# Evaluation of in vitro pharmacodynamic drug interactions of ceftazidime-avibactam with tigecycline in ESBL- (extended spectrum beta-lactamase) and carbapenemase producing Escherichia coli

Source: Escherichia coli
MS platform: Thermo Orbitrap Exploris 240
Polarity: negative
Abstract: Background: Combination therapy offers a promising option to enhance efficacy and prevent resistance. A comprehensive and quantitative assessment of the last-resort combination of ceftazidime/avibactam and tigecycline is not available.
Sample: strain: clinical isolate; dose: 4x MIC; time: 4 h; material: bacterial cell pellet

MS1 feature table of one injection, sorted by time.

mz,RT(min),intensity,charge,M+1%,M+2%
213.1498,1.28,1.7e5,-,-,-
280.9977,1.28,1.7e5,-,-,-
293.1800,1.28,1.6e5,-,-,-
397.2272,1.28,1.4e5,-,-,-
173.9577,1.28,1.3e5,-,-,-
174.9550,1.28,1.1e5,-,-,-
664.4830,1.28,9.8e4,-,-,-
363.1853,1.28,9.4e4,-,-,-
246.9406,1.28,8.5e4,-,-,-
186.9738,1.28,7.8e4,-,-,-
79.3906,1.28,7.8e4,-,-,-
102.0643,1.28,7.7e4,-,-,-
233.1045,1.28,7.4e4,-,-,-
210.9318,1.28,7.4e4,-,-,-
265.1481,1.29,8.2e5,-,-,-
131.0364,1.29,4.2e5,-,-,-
311.9019,1.29,1.5e5,-,-,-
208.9348,1.29,1.4e5,-,-,-
674.4754,1.29,1.3e5,1,47,-
229.1559,1.29,1.1e5,-,-,-
96.9697,1.29,1.0e5,-,-,-
770.4950,1.29,9.6e4,-,-,-
197.9941,1.29,8.5e4,-,-,-
676.4920,1.29,8.2e4,-,-,-
179.0384,1.30,5.5e5,1,9,-
233.9244,1.30,2.7e5,-,-,-
292.9461,1.30,2.5e5,-,-,-
221.0309,1.30,1.8e5,-,-,-
234.9217,1.30,1.7e5,-,-,-
314.9282,1.30,1.5e5,-,-,-
294.8885,1.30,1.1e5,-,-,-
336.8989,1.30,9.1e4,-,-,-
232.9249,1.31,1.8e6,-,-,-
256.9613,1.31,1.3e6,-,-,-
292.8917,1.31,7.7e5,-,-,-
94.9807,1.31,5.6e5,-,-,-
154.9476,1.31,3.4e5,-,-,-
351.2214,1.31,3.3e5,-,-,-
249.1498,1.31,2.2e5,-,-,-
328.1689,1.31,1.8e5,1,32,-
258.9580,1.31,1.4e5,-,-,-
166.9839,1.31,1.3e5,-,-,-
316.9281,1.31,1.0e5,-,-,-
270.9769,1.31,8.2e4,-,-,-
370.8694,1.31,7.6e4,-,-,-
393.2686,1.31,7.3e4,-,-,-
310.9024,1.32,6.8e5,-,-,-
185.1549,1.32,3.1e5,1,18,-
313.1648,1.32,2.4e5,-,-,-
379.2529,1.32,1.9e5,-,-,-
316.9824,1.32,1.4e5,-,-,-
312.8993,1.32,1.2e5,-,-,-
353.2168,1.32,1.0e5,-,-,-
342.9984,1.32,1.0e5,-,-,-
441.2533,1.32,9.1e4,-,-,-
140.9863,1.32,8.1e4,-,-,-
125.8992,1.32,7.4e4,-,-,-
334.9389,1.33,3.4e5,1,22,-
693.4708,1.33,2.6e5,-,-,-
309.1748,1.33,2.5e5,-,-,-
353.2010,1.33,1.8e5,-,-,-
136.9914,1.33,1.8e5,-,-,-
257.9609,1.33,1.8e5,-,-,-
293.8912,1.33,1.6e5,-,-,-
374.8952,1.33,1.2e5,-,-,-
420.9760,1.33,1.1e5,-,-,-
223.0285,1.33,9.3e4,-,-,-
759.5175,1.33,7.8e4,-,-,-
219.1029,1.33,7.5e4,-,-,-
223.7986,1.33,7.4e4,-,-,-
119.0172,1.34,8.1e5,-,-,-
337.2059,1.34,1.2e5,-,-,-
691.4555,1.34,1.1e5,-,-,-
338.9646,1.34,9.5e4,-,-,-
659.4476,1.34,8.6e4,-,-,-
239.0599,1.35,1.3e5,-,-,-
156.0015,1.35,1.3e5,-,-,-
299.0083,1.35,1.1e5,-,-,-
434.7605,1.35,8.0e4,-,-,-
352.2136,1.37,3.4e5,-,-,-
165.0413,1.37,9.8e4,-,-,-
172.1426,1.37,9.1e4,-,-,-
277.1447,1.37,8.8e4,-,-,-
215.1052,1.38,1.1e5,-,-,-
201.0784,1.38,1.1e5,-,-,-
299.1492,1.38,1.1e5,-,-,-
280.1318,1.38,1.0e5,-,-,-
257.1159,1.38,9.6e4,-,-,-
319.2317,1.38,8.6e4,-,-,-
143.1079,1.39,1.7e6,1,10,-
100.9994,1.39,6.2e5,-,-,-
110.0361,1.39,4.2e5,-,-,-
123.0566,1.39,3.3e5,-,-,-
177.0784,1.39,2.6e5,-,-,-
134.0726,1.39,2.2e5,-,-,-
119.0364,1.39,2.2e5,-,-,-
74.0248,1.39,1.6e5,-,-,-
165.0784,1.39,1.6e5,-,-,-
239.0959,1.39,1.1e5,-,-,-
225.1110,1.39,1.0e5,-,-,-
232.9790,1.39,7.7e4,-,-,-
61.9951,1.39,7.7e4,-,-,-
152.0468,1.39,7.3e4,-,-,-
305.2159,1.40,2.3e5,-,-,-
434.8619,1.40,7.4e4,-,-,-
297.1532,1.41,2.3e6,1,16,-
166.0545,1.41,3.4e5,-,-,-
263.1291,1.41,2.8e5,-,-,-
155.1080,1.41,2.6e5,-,-,-
299.2594,1.41,1.9e5,-,-,-
162.9827,1.41,1.2e5,-,-,-
337.1847,1.41,9.5e4,-,-,-
284.9693,1.41,9.2e4,-,-,-
227.1655,1.41,7.8e4,-,-,-
97.0408,1.42,5.2e5,-,-,-
138.0675,1.42,4.1e5,-,-,-
106.0560,1.42,3.4e5,-,-,-
134.0600,1.42,3.3e5,-,-,-
673.9646,1.42,2.4e5,2,82,-
307.1594,1.42,1.6e5,-,-,-
235.1216,1.42,1.5e5,-,-,-
115.0514,1.42,1.4e5,-,-,-
315.2543,1.42,1.3e5,-,-,-
323.1690,1.42,1.2e5,-,-,-
93.0289,1.42,9.3e4,-,-,-
707.9961,1.42,8.9e4,-,-,-
756.5542,1.42,7.2e4,-,-,-
291.2003,1.43,2.9e5,-,-,-
169.1236,1.43,1.7e5,-,-,-
327.2544,1.43,9.1e4,-,-,-
694.4871,1.44,1.1e5,-,-,-
241.1812,1.44,7.8e4,-,-,-
109.0408,1.45,1.9e6,-,-,-
116.0256,1.45,1.1e6,-,-,-
104.0256,1.45,9.9e5,-,-,-
148.0518,1.45,5.5e5,-,-,-
136.0518,1.45,5.3e5,-,-,-
105.0460,1.45,5.3e5,-,-,-
467.1416,1.45,4.9e5,1,20,-
271.2281,1.45,4.2e5,1,23,-
201.1135,1.45,3.8e5,-,-,-
108.0568,1.45,2.8e5,-,-,-
143.0365,1.45,2.7e5,-,-,-
277.1846,1.45,2.4e5,-,-,-
431.2113,1.45,2.3e5,-,-,-
135.0678,1.45,2.2e5,-,-,-
189.0785,1.45,2.2e5,-,-,-
146.0362,1.45,2.0e5,-,-,-
146.0726,1.45,2.0e5,-,-,-
146.0474,1.45,2.0e5,-,-,-
80.0255,1.45,1.9e5,-,-,-
81.0459,1.45,1.9e5,-,-,-
121.0409,1.45,1.6e5,-,-,-
297.1709,1.45,1.5e5,-,-,-
309.1534,1.45,1.5e5,-,-,-
150.0311,1.45,1.4e5,-,-,-
94.0412,1.45,1.3e5,-,-,-
115.0303,1.45,1.2e5,-,-,-
164.0832,1.45,9.7e4,-,-,-
243.1798,1.45,8.7e4,-,-,-
282.1111,1.45,8.0e4,-,-,-
369.3018,1.45,7.9e4,-,-,-
226.0931,1.45,7.8e4,-,-,-
92.0255,1.46,2.1e6,-,-,-
91.0303,1.46,1.9e6,-,-,-
133.0521,1.46,1.6e6,-,-,-
130.0412,1.46,1.5e6,1,10,-
90.0099,1.46,1.2e6,-,-,-
120.0569,1.46,1.2e6,-,-,-
118.0412,1.46,1.1e6,-,-,-
163.0628,1.46,1.1e6,-,-,-
132.0569,1.46,1.1e6,1,9,-
121.0521,1.46,1.1e6,-,-,-
147.0678,1.46,9.8e5,-,-,-
124.0518,1.46,9.0e5,-,-,-
67.0302,1.46,8.6e5,-,-,-
122.0362,1.46,8.6e5,-,-,-
108.0205,1.46,8.2e5,-,-,-
82.0412,1.46,7.3e5,-,-,-
220.1467,1.46,7.0e5,-,-,-
134.0362,1.46,6.4e5,-,-,-
95.0252,1.46,4.1e5,-,-,-
161.0835,1.46,3.4e5,-,-,-
375.1796,1.46,3.3e5,-,-,-
114.9364,1.46,3.2e5,-,-,-
155.0365,1.46,3.2e5,-,-,-
120.0205,1.46,2.8e5,-,-,-
149.0470,1.46,2.7e5,-,-,-
161.0472,1.46,2.6e5,-,-,-
160.0631,1.46,2.5e5,-,-,-
148.0631,1.46,2.5e5,-,-,-
119.0365,1.46,2.5e5,-,-,-
162.0675,1.46,2.3e5,-,-,-
223.0740,1.46,2.3e5,-,-,-
216.0893,1.46,2.2e5,-,-,-
499.2374,1.46,1.9e5,-,-,-
135.0202,1.46,1.9e5,-,-,-
135.0314,1.46,1.7e5,-,-,-
75.0088,1.46,1.6e5,-,-,-
138.0311,1.46,1.3e5,-,-,-
178.0624,1.46,1.3e5,-,-,-
391.1539,1.46,1.3e5,-,-,-
176.0580,1.46,1.2e5,-,-,-
84.0207,1.46,1.2e5,-,-,-
189.0898,1.46,1.1e5,-,-,-
137.0470,1.46,1.1e5,-,-,-
73.2946,1.46,1.1e5,-,-,-
185.0584,1.46,1.1e5,-,-,-
123.0202,1.46,1.0e5,-,-,-
672.9574,1.46,9.8e4,-,-,-
181.0522,1.46,9.6e4,-,-,-
189.0421,1.46,8.8e4,-,-,-
185.0471,1.46,8.6e4,-,-,-
249.0897,1.46,8.1e4,-,-,-
166.0624,1.46,7.8e4,-,-,-
218.1049,1.46,7.7e4,-,-,-
214.1101,1.46,7.4e4,-,-,-
66.0098,1.47,1.5e6,-,-,-
68.0143,1.47,1.1e6,-,-,-
65.9986,1.47,1.0e6,-,-,-
99.0201,1.47,1.0e6,-,-,-
100.9994,1.47,9.6e5,-,-,-
69.0095,1.47,8.4e5,-,-,-
587.3592,1.47,7.2e5,1,46,-
93.0095,1.47,3.8e5,-,-,-
117.0208,1.47,3.6e5,-,-,-
158.0474,1.47,3.5e5,-,-,-
150.0675,1.47,3.0e5,-,-,-
356.1722,1.47,2.7e5,-,-,-
89.0146,1.47,2.3e5,-,-,-
64.0068,1.47,2.0e5,-,-,-
715.0038,1.47,2.0e5,-,-,-
137.0358,1.47,1.9e5,-,-,-
233.1550,1.47,1.9e5,-,-,-
713.4946,1.47,1.7e5,-,-,-
160.0519,1.47,1.7e5,-,-,-
119.0252,1.47,1.5e5,-,-,-
84.0092,1.47,1.0e5,-,-,-
191.0577,1.47,9.8e4,-,-,-
151.0628,1.47,7.8e4,-,-,-
223.7984,1.47,7.3e4,-,-,-
253.0845,1.47,7.3e4,-,-,-
215.0689,1.47,7.2e4,-,-,-
329.1529,1.48,5.6e5,1,20,38
191.1080,1.48,3.2e5,-,-,-
98.0249,1.48,2.4e5,-,-,-
389.1644,1.48,1.6e5,-,-,-
132.0205,1.48,1.4e5,-,-,-
94.0048,1.48,1.4e5,-,-,-
197.1549,1.48,1.1e5,-,-,-
156.0318,1.48,1.1e5,-,-,-
61.0206,1.48,9.3e4,-,-,-
687.9803,1.49,4.4e5,-,-,-
311.1866,1.49,3.9e5,1,20,-
313.2389,1.49,1.0e5,-,-,-
182.9888,1.49,1.0e5,-,-,-
129.0923,1.50,2.3e6,1,9,-
199.1342,1.50,2.2e5,-,-,-
295.1376,1.50,1.6e5,-,-,-
699.9805,1.50,1.0e5,-,-,-
102.0643,1.50,7.7e4,-,-,-
124.0518,1.51,1.3e6,-,-,-
82.0299,1.51,5.5e5,-,-,-
106.0435,1.51,4.0e5,-,-,-
144.0569,1.51,3.8e5,-,-,-
96.0568,1.51,3.7e5,-,-,-
243.1968,1.51,3.1e5,-,-,-
121.0283,1.51,1.9e5,-,-,-
86.0248,1.51,1.5e5,-,-,-
132.0398,1.51,1.4e5,-,-,-
693.9803,1.51,1.1e5,-,-,-
134.0555,1.51,1.0e5,-,-,-
139.0515,1.51,7.5e4,-,-,-
239.1292,1.52,6.1e5,1,18,-
79.9434,1.52,4.1e5,-,-,-
270.2077,1.52,3.8e5,-,-,-
295.1553,1.52,2.2e5,-,-,-
341.2703,1.52,1.2e5,-,-,-
249.1134,1.53,1.8e6,1,19,-
236.0965,1.53,8.0e5,-,-,-
195.1392,1.53,2.7e5,-,-,-
117.9289,1.53,2.6e5,-,-,-
680.4709,1.53,1.7e5,-,-,-
87.0089,1.53,1.4e5,-,-,-
156.9988,1.53,1.2e5,-,-,-
743.4867,1.53,1.1e5,-,-,-
313.0789,1.53,8.2e4,-,-,-
191.0577,1.53,8.0e4,-,-,-
229.1812,1.54,1.9e5,-,-,-
72.9932,1.54,1.7e5,-,-,-
271.1191,1.54,1.1e5,-,-,-
345.1019,1.54,1.1e5,-,-,-
63.9927,1.54,9.3e4,-,-,-
187.0979,1.54,9.2e4,-,-,-
172.0519,1.54,7.7e4,-,-,-
79.9439,1.55,1.2e6,-,-,-
83.0585,1.55,9.5e5,-,-,-
185.1185,1.55,6.8e5,-,-,-
761.5338,1.55,5.9e5,1,52,20
700.9882,1.55,4.8e5,1,53,-
722.5051,1.55,3.8e5,-,-,-
673.4629,1.55,3.3e5,-,-,-
686.9725,1.55,3.3e5,-,-,-
771.5178,1.55,2.7e5,1,42,-
83.1700,1.55,2.6e5,-,-,-
85.9491,1.55,2.5e5,-,-,-
82.8345,1.55,2.2e5,-,-,-
141.0923,1.55,1.8e5,-,-,-
83.0577,1.55,1.5e5,-,-,-
731.4861,1.55,1.4e5,-,-,-
355.1957,1.55,1.3e5,-,-,-
114.9342,1.55,1.2e5,-,-,-
801.4896,1.55,1.1e5,-,-,-
88.0041,1.55,8.8e4,-,-,-
255.1240,1.56,1.3e6,1,14,-
691.4553,1.56,1.1e6,1,36,-
717.4713,1.56,6.3e5,1,46,-
759.5178,1.56,4.8e5,1,53,-
277.1447,1.56,4.4e5,-,-,-
705.4710,1.56,3.9e5,1,37,-
279.1603,1.56,3.7e5,-,-,-
80.0553,1.56,3.0e5,-,-,-
205.1600,1.56,2.1e5,-,-,-
204.0893,1.56,1.9e5,-,-,-
291.1116,1.56,1.3e5,-,-,-
266.1515,1.56,1.2e5,-,-,-
278.1161,1.56,1.2e5,-,-,-
247.1375,1.56,1.1e5,-,-,-
230.1049,1.56,1.1e5,-,-,-
787.5491,1.56,1.0e5,-,-,-
203.0941,1.56,8.0e4,-,-,-
172.0631,1.57,1.3e6,-,-,-
157.0522,1.57,1.2e6,1,8,-
186.0788,1.57,1.1e6,-,-,-
171.0679,1.57,1.0e6,1,8,-
213.0897,1.57,9.6e5,-,-,-
159.0679,1.57,8.5e5,-,-,-
184.0631,1.57,6.5e5,-,-,-
198.0788,1.57,6.0e5,-,-,-
252.1005,1.57,5.6e5,-,-,-
211.0740,1.57,4.3e5,-,-,-
210.0788,1.57,4.3e5,-,-,-
169.0522,1.57,4.3e5,-,-,-
175.0627,1.57,4.2e5,-,-,-
182.0475,1.57,4.2e5,-,-,-
196.0630,1.57,4.1e5,-,-,-
237.0896,1.57,3.8e5,-,-,-
173.0835,1.57,3.4e5,-,-,-
223.0740,1.57,3.2e5,-,-,-
239.1053,1.57,3.1e5,-,-,-
845.6576,1.57,3.0e5,1,62,-
174.0787,1.57,2.9e5,-,-,-
183.0679,1.57,2.8e5,-,-,-
264.1004,1.57,2.8e5,-,-,-
212.0945,1.57,2.7e5,-,-,-
665.4398,1.57,2.7e5,1,33,-
170.0474,1.57,2.7e5,-,-,-
188.0944,1.57,2.7e5,-,-,-
185.0830,1.57,2.6e5,-,-,-
190.0737,1.57,2.4e5,-,-,-
707.4871,1.57,2.3e5,-,-,-
214.0736,1.57,2.2e5,-,-,-
164.0468,1.57,2.2e5,-,-,-
187.0741,1.57,2.1e5,-,-,-
187.0628,1.57,2.1e5,-,-,-
201.0896,1.57,2.1e5,-,-,-
173.0471,1.57,2.0e5,-,-,-
341.1797,1.57,2.0e5,-,-,-
238.0848,1.57,2.0e5,-,-,-
266.1161,1.57,1.9e5,-,-,-
240.1005,1.57,1.9e5,-,-,-
188.0580,1.57,1.9e5,-,-,-
279.1114,1.57,1.8e5,-,-,-
228.0893,1.57,1.8e5,-,-,-
243.1002,1.57,1.7e5,-,-,-
251.1053,1.57,1.7e5,-,-,-
229.0846,1.57,1.7e5,-,-,-
197.0583,1.57,1.5e5,-,-,-
222.0787,1.57,1.4e5,-,-,-
305.1272,1.57,1.4e5,-,-,-
680.9726,1.57,1.3e5,-,-,-
293.1271,1.57,1.2e5,-,-,-
235.0978,1.57,1.2e5,-,-,-
158.0726,1.57,1.2e5,-,-,-
218.1049,1.57,1.0e5,-,-,-
209.1549,1.58,2.3e6,1,16,-
131.0365,1.58,2.1e6,-,-,-
115.0766,1.58,2.0e6,1,7,-
90.0099,1.58,1.3e6,-,-,-
130.0412,1.58,1.1e6,-,-,-
65.9986,1.58,1.0e6,-,-,-
116.0256,1.58,9.7e5,-,-,-
99.0201,1.58,7.8e5,-,-,-
104.0256,1.58,7.7e5,-,-,-
108.0205,1.58,5.7e5,-,-,-
225.0897,1.58,5.6e5,-,-,-
200.9996,1.58,5.5e5,-,-,-
79.0303,1.58,5.1e5,-,-,-
273.1346,1.58,4.2e5,-,-,-
205.0733,1.58,4.0e5,-,-,-
